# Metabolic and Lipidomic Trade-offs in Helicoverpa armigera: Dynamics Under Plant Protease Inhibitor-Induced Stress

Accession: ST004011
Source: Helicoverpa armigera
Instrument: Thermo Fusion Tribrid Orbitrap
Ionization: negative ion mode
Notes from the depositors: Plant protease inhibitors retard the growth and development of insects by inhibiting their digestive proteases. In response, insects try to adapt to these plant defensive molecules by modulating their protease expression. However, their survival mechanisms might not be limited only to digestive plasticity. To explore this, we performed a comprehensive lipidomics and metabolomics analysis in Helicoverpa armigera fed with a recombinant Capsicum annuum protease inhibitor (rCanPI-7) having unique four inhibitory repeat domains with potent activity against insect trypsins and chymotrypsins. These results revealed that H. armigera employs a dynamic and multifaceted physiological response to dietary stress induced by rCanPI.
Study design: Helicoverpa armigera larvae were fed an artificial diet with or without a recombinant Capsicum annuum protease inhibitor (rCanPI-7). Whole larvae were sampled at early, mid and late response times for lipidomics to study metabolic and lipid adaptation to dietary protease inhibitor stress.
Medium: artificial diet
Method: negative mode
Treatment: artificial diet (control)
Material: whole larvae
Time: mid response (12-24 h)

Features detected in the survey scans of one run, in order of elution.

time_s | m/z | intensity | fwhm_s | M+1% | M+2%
731 | 889.557 | 3.1e4 | 36 | - | -
731 | 610.520 | 2.5e4 | 16 | - | -
731 | 783.564 | 2.4e4 | 20 | - | -
731 | 643.528 | 1.9e4 | 20 | - | -
731 | 802.517 | 1.7e4 | 25 | 74 | -
731 | 594.548 | 1.3e4 | 16 | - | -
731 | 607.552 | 1.2e4 | 18 | - | -
731 | 684.579 | 1.2e4 | 23 | - | -
733 | 696.541 | 1.2e4 | 23 | - | -
733 | 715.549 | 9.9e3 | 20 | - | -
735 | 610.514 | 3.1e4 | 14 | - | -
735 | 846.604 | 3.0e4 | 20 | - | -
735 | 808.628 | 2.5e4 | 14 | - | -
735 | 1161.736 | 2.5e4 | 34 | 73 | -
735 | 564.537 | 2.4e4 | 18 | - | -
735 | 630.524 | 2.3e4 | 21 | 42 | -
735 | 649.554 | 1.5e4 | 14 | - | -
735 | 859.724 | 9.7e3 | 16 | - | -
737 | 642.525 | 3.5e4 | 21 | - | -
737 | 805.608 | 3.0e4 | 14 | - | -
737 | 704.550 | 1.8e4 | 20 | - | -
737 | 692.450 | 1.8e4 | 18 | - | -
737 | 695.494 | 1.3e4 | 12 | - | -
737 | 784.568 | 9.1e3 | 18 | - | -
738 | 888.553 | 6.2e4 | 37 | - | -
738 | 627.532 | 5.4e4 | 27 | 38 | -
738 | 906.546 | 3.8e4 | 20 | 61 | -
738 | 1024.529 | 2.3e4 | 23 | - | -
738 | 913.588 | 1.8e4 | 14 | - | -
738 | 851.621 | 1.8e4 | 11 | 74 | -
738 | 974.534 | 1.5e4 | 18 | 53 | -
738 | 644.522 | 1.0e4 | 20 | - | -
738 | 1076.527 | 9.4e3 | 21 | - | -
740 | 808.548 | 5.8e4 | 14 | 50 | -
740 | 1188.753 | 4.1e4 | 36 | - | -
740 | 717.594 | 3.3e4 | 13 | 50 | -
740 | 956.541 | 3.2e4 | 27 | 47 | -
740 | 792.577 | 3.0e4 | 18 | 51 | -
740 | 724.521 | 2.9e4 | 11 | 57 | -
740 | 293.212 | 2.0e4 | 140 | - | -
740 | 910.624 | 1.8e4 | 16 | - | -
740 | 876.535 | 1.6e4 | 13 | - | -
740 | 1171.534 | 1.4e4 | 23 | - | -
740 | 802.640 | 1.3e4 | 18 | - | -
742 | 602.530 | 7.3e4 | 11 | 41 | 27
742 | 955.599 | 3.6e4 | 16 | 54 | -
742 | 810.564 | 3.4e4 | 18 | 53 | -
742 | 954.568 | 2.5e4 | 18 | 46 | -
742 | 1023.586 | 1.8e4 | 16 | - | -
742 | 809.595 | 1.4e4 | 20 | 38 | -
742 | 926.479 | 1.2e4 | 14 | - | -
742 | 800.546 | 9.2e3 | 21 | - | -
744 | 886.580 | 6.3e4 | 16 | 57 | 16
744 | 1102.542 | 5.5e4 | 25 | 55 | -
744 | 899.611 | 4.6e4 | 16 | 62 | -
744 | 632.540 | 2.8e4 | 11 | 44 | 32
744 | 599.530 | 2.8e4 | 11 | - | -
744 | 688.566 | 2.3e4 | 20 | - | -
744 | 894.548 | 2.1e4 | 20 | 56 | -
744 | 680.547 | 1.6e4 | 11 | - | -
744 | 620.563 | 1.5e4 | 11 | 63 | -
744 | 1092.515 | 1.4e4 | 16 | - | -
744 | 1022.554 | 1.4e4 | 13 | - | -
744 | 1000.739 | 1.4e4 | 13 | - | -
744 | 998.494 | 1.1e4 | 25 | - | -
744 | 1160.502 | 1.1e4 | 21 | - | -
744 | 964.495 | 9.5e3 | 11 | - | -
744 | 814.562 | 9.2e3 | 13 | - | -
744 | 915.568 | 8.8e3 | 30 | - | -
745 | 722.557 | 7.3e4 | 13 | 41 | -
745 | 656.541 | 4.5e4 | 14 | 45 | 29
745 | 734.557 | 3.0e4 | 9 | 49 | -
745 | 1170.530 | 2.9e4 | 20 | - | -
745 | 1000.511 | 2.6e4 | 16 | 53 | -
745 | 1068.498 | 2.0e4 | 13 | - | -
745 | 832.650 | 1.9e4 | 11 | - | -
745 | 993.577 | 1.9e4 | 13 | - | -
745 | 729.593 | 1.9e4 | 18 | - | -
745 | 686.595 | 1.6e4 | 13 | - | -
745 | 967.599 | 1.4e4 | 16 | - | -
745 | 1025.531 | 1.3e4 | 23 | - | -
745 | 790.545 | 1.3e4 | 11 | - | -
745 | 1047.548 | 1.3e4 | 32 | - | -
745 | 992.585 | 1.3e4 | 37 | - | -
745 | 767.585 | 1.2e4 | 21 | - | -
745 | 1061.564 | 1.1e4 | 14 | - | -
745 | 1091.575 | 9.0e3 | 16 | - | -
745 | 902.747 | 8.6e3 | 13 | - | -
747 | 932.524 | 5.4e4 | 13 | 50 | -
747 | 844.653 | 5.4e4 | 13 | 53 | -
747 | 608.563 | 4.2e4 | 14 | - | -
747 | 937.589 | 3.7e4 | 23 | 60 | -
747 | 925.589 | 3.6e4 | 14 | 54 | -
747 | 779.584 | 2.0e4 | 18 | - | -
747 | 613.506 | 2.0e4 | 13 | - | -
747 | 1005.576 | 1.8e4 | 21 | - | -
747 | 563.505 | 1.7e4 | 20 | - | -
747 | 854.507 | 1.7e4 | 14 | - | -
747 | 826.644 | 1.5e4 | 9 | - | -
747 | 888.679 | 1.5e4 | 11 | - | -
747 | 741.592 | 1.4e4 | 16 | - | -
747 | 696.579 | 1.3e4 | 29 | - | -
747 | 737.594 | 1.2e4 | 11 | - | -
747 | 603.477 | 1.1e4 | 9 | - | -
747 | 1073.563 | 9.5e3 | 18 | - | -
747 | 672.563 | 8.9e3 | 11 | - | -
747 | 738.535 | 8.6e3 | 14 | - | -
747 | 859.573 | 8.4e3 | 16 | - | -
749 | 614.529 | 5.6e4 | 16 | 37 | 30
749 | 626.529 | 2.9e4 | 16 | - | -
749 | 395.390 | 2.0e4 | 13 | - | -
749 | 704.562 | 1.4e4 | 11 | - | -
749 | 628.526 | 1.1e4 | 11 | - | -
751 | 866.552 | 4.4e4 | 14 | 47 | -
751 | 784.587 | 2.9e4 | 13 | - | -
751 | 804.620 | 1.8e4 | 13 | - | -
751 | 639.521 | 1.5e4 | 11 | - | -
753 | 912.597 | 4.4e4 | 20 | 57 | -
753 | 1094.513 | 4.4e4 | 16 | 57 | -
753 | 948.516 | 3.0e4 | 41 | 63 | -
753 | 814.531 | 2.6e4 | 9 | 37 | -
753 | 1016.499 | 2.5e4 | 16 | 43 | -
753 | 665.537 | 2.3e4 | 11 | 45 | -
753 | 655.509 | 2.1e4 | 11 | 44 | -
753 | 980.585 | 1.7e4 | 16 | 69 | -
753 | 1084.487 | 1.1e4 | 25 | - | -
753 | 882.519 | 1.1e4 | 9 | - | -
753 | 705.546 | 1.1e4 | 13 | - | -
753 | 221.155 | 9.4e3 | 41 | - | -
753 | 295.183 | 8.2e3 | 13 | - | -
754 | 1162.501 | 2.9e4 | 14 | 59 | -
754 | 1006.580 | 9.0e3 | 16 | - | -
754 | 957.615 | 8.6e3 | 13 | - | -
756 | 467.447 | 2.7e4 | 13 | 34 | -
756 | 909.564 | 1.4e4 | 16 | - | -
756 | 882.585 | 8.5e3 | 14 | - | -
758 | 840.574 | 6.1e4 | 14 | - | -
758 | 889.624 | 2.3e4 | 30 | 62 | -
758 | 616.545 | 2.0e4 | 13 | 35 | -
758 | 1164.516 | 1.9e4 | 39 | 64 | -
758 | 828.658 | 1.9e4 | 11 | - | -
758 | 950.527 | 1.7e4 | 22 | 70 | 36
758 | 1163.748 | 9.5e3 | 32 | - | -
758 | 710.596 | 8.8e3 | 23 | - | -
758 | 847.618 | 8.7e3 | 9 | - | -
758 | 792.560 | 8.5e3 | 9 | - | -
758 | 977.552 | 8.4e3 | 7 | - | -
758 | 1019.515 | 8.4e3 | 11 | - | -
760 | 700.611 | 4.4e4 | 13 | 39 | -
760 | 777.611 | 4.0e4 | 13 | - | -
760 | 814.551 | 3.7e4 | 16 | 57 | -
760 | 724.572 | 3.3e4 | 14 | 54 | -
760 | 846.667 | 3.2e4 | 13 | 41 | -
760 | 1096.529 | 3.1e4 | 36 | 52 | -
760 | 882.539 | 2.4e4 | 18 | 40 | 38
760 | 634.579 | 2.0e4 | 11 | - | -
760 | 1189.765 | 2.0e4 | 43 | 64 | -
760 | 610.578 | 1.8e4 | 14 | - | -
760 | 622.578 | 1.7e4 | 14 | - | -
760 | 702.582 | 1.7e4 | 13 | - | -
760 | 947.713 | 1.6e4 | 13 | 71 | -
760 | 782.562 | 8.6e3 | 7 | - | -
762 | 650.574 | 6.1e4 | 14 | 49 | -
762 | 1028.541 | 4.9e4 | 32 | 50 | -
762 | 748.572 | 4.4e4 | 13 | 41 | -
762 | 780.592 | 3.8e4 | 11 | 43 | -
762 | 736.572 | 3.3e4 | 14 | - | -
762 | 908.563 | 2.4e4 | 14 | - | -
762 | 969.614 | 1.8e4 | 18 | 53 | -
762 | 1002.754 | 1.7e4 | 14 | - | -
762 | 976.738 | 1.6e4 | 16 | 60 | -
763 | 752.551 | 1.7e4 | 13 | - | -
763 | 720.481 | 1.4e4 | 13 | - | -
763 | 955.726 | 1.1e4 | 36 | - | -
765 | 901.626 | 3.8e4 | 20 | 49 | -
765 | 866.590 | 3.4e4 | 14 | 43 | -
765 | 706.562 | 3.0e4 | 13 | 51 | -
765 | 753.553 | 1.4e4 | 9 | - | -
765 | 886.752 | 1.1e4 | 11 | - | -
765 | 916.568 | 1.0e4 | 13 | - | -
767 | 768.592 | 7.2e4 | 13 | 51 | -
767 | 874.580 | 6.3e4 | 20 | 50 | 11
767 | 913.627 | 6.0e4 | 16 | 56 | 15
767 | 744.593 | 3.4e4 | 13 | 55 | -
767 | 801.521 | 2.1e4 | 18 | 72 | -
767 | 849.599 | 1.8e4 | 34 | - | -
767 | 1018.514 | 1.5e4 | 22 | - | -
767 | 1010.554 | 1.4e4 | 25 | 62 | -
767 | 737.595 | 1.3e4 | 7 | - | -
767 | 1003.757 | 1.3e4 | 14 | - | -
767 | 755.516 | 1.1e4 | 22 | - | -
767 | 934.577 | 1.0e4 | 11 | - | -
767 | 725.614 | 1.0e4 | 23 | - | -
767 | 666.604 | 8.8e3 | 14 | - | -
769 | 958.555 | 2.9e4 | 18 | 56 | -
769 | 981.614 | 2.6e4 | 16 | 50 | -
769 | 942.567 | 2.5e4 | 20 | 64 | -
769 | 917.587 | 9.4e3 | 33 | - | -
769 | 269.140 | 8.1e3 | 13 | - | -
771 | 822.581 | 6.7e4 | 16 | 53 | -
771 | 890.568 | 4.7e4 | 18 | 49 | -
771 | 1172.545 | 4.3e4 | 23 | 48 | -
771 | 1026.543 | 2.6e4 | 16 | 55 | -
771 | 1094.527 | 2.4e4 | 14 | 57 | -
771 | 818.619 | 2.3e4 | 18 | - | -
771 | 836.578 | 1.4e4 | 11 | - | -
772 | 630.561 | 6.9e4 | 9 | 36 | 29
772 | 815.629 | 6.1e4 | 20 | 34 | -
772 | 716.597 | 5.7e4 | 16 | 45 | 28
772 | 1007.591 | 5.6e4 | 25 | 53 | -
772 | 660.571 | 4.6e4 | 11 | 42 | 31
772 | 793.601 | 4.3e4 | 20 | 40 | 28
772 | 1075.579 | 3.0e4 | 25 | - | -
772 | 884.601 | 2.9e4 | 22 | - | -
772 | 708.577 | 2.0e4 | 9 | 50 | -
772 | 794.607 | 2.0e4 | 11 | - | -
772 | 929.576 | 1.9e4 | 20 | 41 | -
772 | 738.586 | 1.7e4 | 13 | - | -
772 | 952.587 | 1.3e4 | 18 | - | -
772 | 1049.602 | 1.2e4 | 14 | - | -
772 | 786.603 | 1.1e4 | 9 | - | -
772 | 874.626 | 1.0e4 | 9 | - | -
774 | 714.626 | 3.6e4 | 13 | 51 | -
774 | 694.600 | 3.6e4 | 13 | 45 | -
774 | 770.608 | 3.2e4 | 14 | - | -
774 | 861.588 | 2.7e4 | 22 | 45 | 29
774 | 1143.566 | 2.3e4 | 25 | 48 | -
774 | 636.594 | 2.2e4 | 13 | - | -
774 | 817.579 | 1.9e4 | 13 | 60 | -
774 | 952.627 | 1.4e4 | 23 | - | -
774 | 997.563 | 1.3e4 | 23 | - | -
774 | 1065.550 | 1.1e4 | 22 | - | -
776 | 884.639 | 6.4e4 | 20 | 67 | 18
776 | 743.605 | 3.4e4 | 18 | 45 | -
776 | 724.611 | 1.7e4 | 29 | - | -
776 | 627.561 | 1.1e4 | 22 | - | -
778 | 641.537 | 4.4e4 | 13 | 40 | -
778 | 883.616 | 1.1e4 | 18 | - | -
780 | 631.508 | 2.4e4 | 13 | 42 | 38
780 | 931.725 | 2.3e4 | 14 | 77 | -
780 | 1076.582 | 1.9e4 | 25 | - | -
780 | 916.584 | 1.5e4 | 20 | - | -
781 | 949.728 | 2.5e4 | 33 | 79 | 37
781 | 848.595 | 2.1e4 | 22 | - | -
781 | 310.174 | 9.7e3 | 111 | - | -
783 | 994.598 | 6.9e4 | 22 | 48 | 19
783 | 826.595 | 6.9e4 | 14 | 55 | -
783 | 1062.586 | 4.4e4 | 24 | 47 | -
783 | 835.655 | 3.7e4 | 20 | 52 | -
783 | 850.594 | 3.3e4 | 16 | 53 | -
783 | 978.755 | 2.6e4 | 25 | 74 | -
783 | 962.567 | 1.9e4 | 16 | 59 | -
783 | 642.560 | 1.8e4 | 20 | 45 | -
783 | 918.582 | 1.8e4 | 18 | - | -
783 | 1098.543 | 1.2e4 | 13 | - | -
783 | 1052.557 | 1.1e4 | 23 | - | -
783 | 948.715 | 1.1e4 | 16 | - | -
783 | 1166.530 | 9.5e3 | 9 | - | -
783 | 311.202 | 8.6e3 | 81 | - | -
785 | 754.657 | 5.3e4 | 14 | 47 | -
785 | 894.581 | 2.9e4 | 16 | 57 | -
785 | 443.248 | 2.2e4 | 11 | - | -
785 | 984.570 | 1.5e4 | 22 | 68 | 99
785 | 1198.560 | 1.3e4 | 18 | 50 | -
785 | 812.618 | 1.0e4 | 11 | 83 | -
785 | 903.642 | 1.0e4 | 14 | - | -
785 | 1122.545 | 9.3e3 | 7 | - | -
785 | 1077.591 | 8.5e3 | 14 | - | -
787 | 708.615 | 4.6e4 | 14 | 46 | -
787 | 752.602 | 3.3e4 | 11 | 40 | -
787 | 1130.573 | 2.6e4 | 22 | 63 | -
787 | 941.615 | 2.1e4 | 33 | 57 | -
787 | 1030.555 | 1.5e4 | 18 | - | -
787 | 1054.558 | 1.0e4 | 22 | - | -
787 | 638.609 | 8.9e3 | 9 | - | -
788 | 696.615 | 6.0e4 | 15 | 55 | -
788 | 800.618 | 5.7e4 | 13 | - | -
788 | 784.622 | 5.0e4 | 15 | 44 | -
788 | 740.642 | 4.8e4 | 13 | 56 | -
788 | 915.642 | 4.7e4 | 16 | 46 | -
788 | 873.628 | 4.1e4 | 33 | 52 | -
788 | 701.605 | 2.7e4 | 20 | - | -
788 | 1004.769 | 1.8e4 | 18 | 78 | -
788 | 744.628 | 1.6e4 | 18 | 50 | -
788 | 730.613 | 1.5e4 | 11 | 50 | -
788 | 947.711 | 1.3e4 | 14 | - | -
788 | 868.605 | 1.3e4 | 13 | - | -
788 | 1094.529 | 1.1e4 | 29 | - | -
788 | 1188.531 | 9.9e3 | 14 | - | -
790 | 644.576 | 2.3e4 | 13 | 44 | -
790 | 718.613 | 2.1e4 | 13 | 55 | -
790 | 686.586 | 1.6e4 | 13 | 69 | -
790 | 1009.603 | 1.4e4 | 34 | - | -
790 | 698.586 | 9.8e3 | 15 | - | -
790 | 1119.605 | 9.0e3 | 11 | - | -
792 | 656.575 | 5.4e4 | 13 | 59 | 33
792 | 983.629 | 2.5e4 | 15 | 54 | -
792 | 780.581 | 1.6e4 | 11 | 43 | -
792 | 829.553 | 1.6e4 | 18 | 71 | -
792 | 843.632 | 1.3e4 | 40 | - | -
792 | 1187.593 | 9.6e3 | 7 | - | -
792 | 910.616 | 9.1e3 | 31 | - | -
794 | 826.634 | 6.0e4 | 13 | 54 | 14
794 | 1051.618 | 1.3e4 | 15 | - | -
794 | 527.338 | 9.3e3 | 132 | - | -
794 | 748.512 | 8.9e3 | 9 | - | -
794 | 859.654 | 8.1e3 | 16 | - | -
796 | 768.673 | 3.2e4 | 11 | 45 | -
796 | 446.906 | 1.9e4 | 83 | - | -
796 | 886.635 | 1.3e4 | 18 | - | -
796 | 765.626 | 1.3e4 | 13 | - | -
796 | 766.629 | 1.0e4 | 9 | - | -
798 | 698.632 | 2.5e4 | 22 | 51 | -
798 | 923.712 | 2.4e4 | 15 | 67 | -
798 | 951.745 | 2.0e4 | 15 | - | -
798 | 925.729 | 1.8e4 | 13 | 58 | -
798 | 388.118 | 1.8e4 | 127 | - | -
798 | 514.893 | 1.7e4 | 56 | - | -
798 | 914.610 | 1.6e4 | 25 | 47 | -
798 | 325.184 | 1.5e4 | 119 | - | -
798 | 894.620 | 1.4e4 | 13 | 66 | -
798 | 909.741 | 1.3e4 | 9 | - | -
798 | 982.596 | 1.0e4 | 16 | - | -
800 | 658.592 | 4.7e4 | 9 | 47 | 30
800 | 712.648 | 4.7e4 | 18 | - | -
800 | 738.662 | 4.1e4 | 11 | 42 | -
800 | 980.769 | 4.0e4 | 15 | 65 | -
800 | 700.602 | 3.6e4 | 13 | - | -
800 | 742.658 | 3.2e4 | 13 | 51 | -
800 | 952.747 | 2.1e4 | 15 | 47 | -
800 | 953.623 | 1.2e4 | 40 | - | -
800 | 820.608 | 1.0e4 | 29 | 68 | -
800 | 732.628 | 1.0e4 | 11 | - | -
800 | 581.869 | 8.7e3 | 31 | - | -
801 | 236.105 | 2.2e4 | 133 | - | -
801 | 702.616 | 1.3e4 | 32 | - | -
801 | 1021.607 | 1.0e4 | 20 | - | -
801 | 327.254 | 8.9e3 | 91 | - | -
803 | 680.620 | 4.0e4 | 12 | 49 | -
803 | 669.568 | 2.6e4 | 9 | - | -
803 | 1006.785 | 2.3e4 | 14 | 81 | -
803 | 491.360 | 1.8e4 | 117 | - | -
803 | 371.901 | 1.2e4 | 103 | - | -
805 | 850.819 | 5.2e4 | 36 | 15 | -
805 | 897.632 | 3.3e4 | 20 | 59 | -
805 | 468.897 | 2.7e4 | 77 | - | -
805 | 659.539 | 2.7e4 | 11 | 46 | -
805 | 523.089 | 2.3e4 | 86 | - | -
805 | 582.881 | 1.6e4 | 48 | - | -
805 | 740.847 | 1.6e4 | 40 | - | -
805 | 842.787 | 1.4e4 | 40 | - | -
805 | 591.077 | 1.3e4 | 78 | - | -
805 | 458.868 | 1.3e4 | 72 | - | -
805 | 456.105 | 9.5e3 | 87 | - | -
805 | 311.186 | 9.1e3 | 104 | - | -
807 | 860.847 | 5.9e4 | 40 | 19 | -
807 | 928.835 | 3.2e4 | 38 | 29 | -
807 | 537.900 | 3.2e4 | 70 | - | -
807 | 706.812 | 3.1e4 | 69 | - | -
807 | 783.630 | 3.0e4 | 11 | 47 | -
807 | 604.872 | 2.4e4 | 76 | - | -
807 | 672.859 | 2.2e4 | 36 | - | -
807 | 265.951 | 1.9e4 | 74 | - | -
807 | 986.794 | 1.8e4 | 38 | - | -
807 | 526.855 | 1.8e4 | 67 | - | -
807 | 741.864 | 1.3e4 | 32 | - | -
807 | 965.619 | 1.3e4 | 18 | 73 | -
807 | 917.655 | 1.3e4 | 29 | 46 | -
807 | 730.818 | 1.2e4 | 38 | - | -
807 | 332.922 | 1.2e4 | 91 | - | -
807 | 783.546 | 1.1e4 | 22 | 63 | -
807 | 428.961 | 9.5e3 | 40 | - | -
807 | 462.959 | 8.9e3 | 56 | - | -
807 | 718.856 | 8.5e3 | 34 | - | -
807 | 693.583 | 8.4e3 | 7 | - | -
808 | 782.831 | 7.5e4 | 40 | - | -
808 | 580.865 | 6.2e4 | 70 | - | -
808 | 849.671 | 3.5e4 | 18 | 69 | 26
808 | 401.925 | 3.3e4 | 76 | - | -
808 | 782.688 | 2.3e4 | 12 | 60 | -
808 | 996.822 | 1.5e4 | 36 | - | -
808 | 249.964 | 1.4e4 | 91 | - | -
808 | 310.931 | 1.2e4 | 86 | - | -
808 | 650.869 | 1.1e4 | 40 | - | -
808 | 808.834 | 1.0e4 | 40 | - | -
808 | 360.974 | 9.1e3 | 79 | - | -
808 | 569.844 | 9.1e3 | 27 | - | -
808 | 269.139 | 8.6e3 | 67 | - | -
808 | 772.659 | 8.5e3 | 14 | - | -
808 | 1054.780 | 8.4e3 | 50 | - | -
810 | 469.913 | 3.6e4 | 76 | - | -
810 | 536.884 | 3.2e4 | 45 | - | -
810 | 400.909 | 1.9e4 | 76 | - | -
810 | 673.875 | 1.6e4 | 74 | - | -
810 | 375.910 | 1.2e4 | 68 | - | -
810 | 496.949 | 1.1e4 | 41 | - | -
810 | 773.663 | 1.0e4 | 9 | - | -
810 | 378.276 | 9.9e3 | 92 | - | -
812 | 756.673 | 3.4e4 | 12 | 51 | 17
812 | 724.646 | 2.3e4 | 18 | 53 | -
